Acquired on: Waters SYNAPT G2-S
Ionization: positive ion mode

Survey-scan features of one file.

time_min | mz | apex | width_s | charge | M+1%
3.47 | 207.102 | 5.4e2 | 10 | - | -
3.47 | 315.153 | 5.2e2 | 7 | - | -
3.47 | 107.085 | 5.1e2 | 9 | - | -
3.47 | 153.066 | 4.9e2 | 12 | - | -
3.47 | 243.066 | 4.9e2 | 6 | - | -
3.47 | 130.086 | 4.8e2 | 10 | - | -
3.47 | 192.066 | 4.7e2 | 8 | - | -
3.47 | 115.054 | 4.6e2 | 7 | - | -
3.47 | 144.365 | 4.6e2 | 15 | - | -
3.47 | 187.109 | 4.5e2 | 5 | - | -
3.47 | 146.081 | 4.4e2 | 13 | - | -
3.47 | 328.102 | 4.4e2 | 9 | - | -
3.47 | 181.050 | 4.4e2 | 7 | - | -
3.47 | 264.123 | 4.2e2 | 6 | - | -
3.47 | 144.416 | 4.1e2 | 26 | - | -
3.47 | 163.075 | 4.1e2 | 9 | - | -
3.47 | 108.044 | 3.9e2 | 14 | - | -
3.47 | 194.081 | 3.9e2 | 11 | - | -
3.47 | 193.123 | 3.6e2 | 10 | - | -
3.48 | 240.159 | 1.9e3 | 7 | - | -
3.48 | 163.039 | 1.8e3 | 9 | - | -
3.48 | 228.098 | 1.8e3 | 8 | - | -
3.48 | 209.128 | 1.8e3 | 6 | - | -
3.48 | 283.139 | 1.7e3 | 7 | - | -
3.48 | 301.070 | 1.7e3 | 8 | - | -
3.48 | 125.071 | 1.6e3 | 8 | - | -
3.48 | 217.119 | 1.5e3 | 8 | - | -
3.48 | 417.116 | 1.5e3 | 8 | 1 | 33
3.48 | 435.127 | 1.5e3 | 7 | - | -
3.48 | 187.122 | 1.4e3 | 8 | - | -
3.48 | 146.060 | 1.4e3 | 14 | - | -
3.48 | 122.060 | 1.4e3 | 9 | - | -
3.48 | 138.022 | 1.3e3 | 6 | - | -
3.48 | 558.125 | 1.3e3 | 5 | - | -
3.48 | 175.108 | 1.3e3 | 10 | - | -
3.48 | 149.096 | 1.3e3 | 9 | - | -
3.48 | 199.108 | 1.1e3 | 6 | - | -
3.48 | 287.055 | 1.1e3 | 7 | - | -
3.48 | 142.086 | 1.1e3 | 10 | - | -
3.48 | 156.032 | 1.1e3 | 6 | - | -
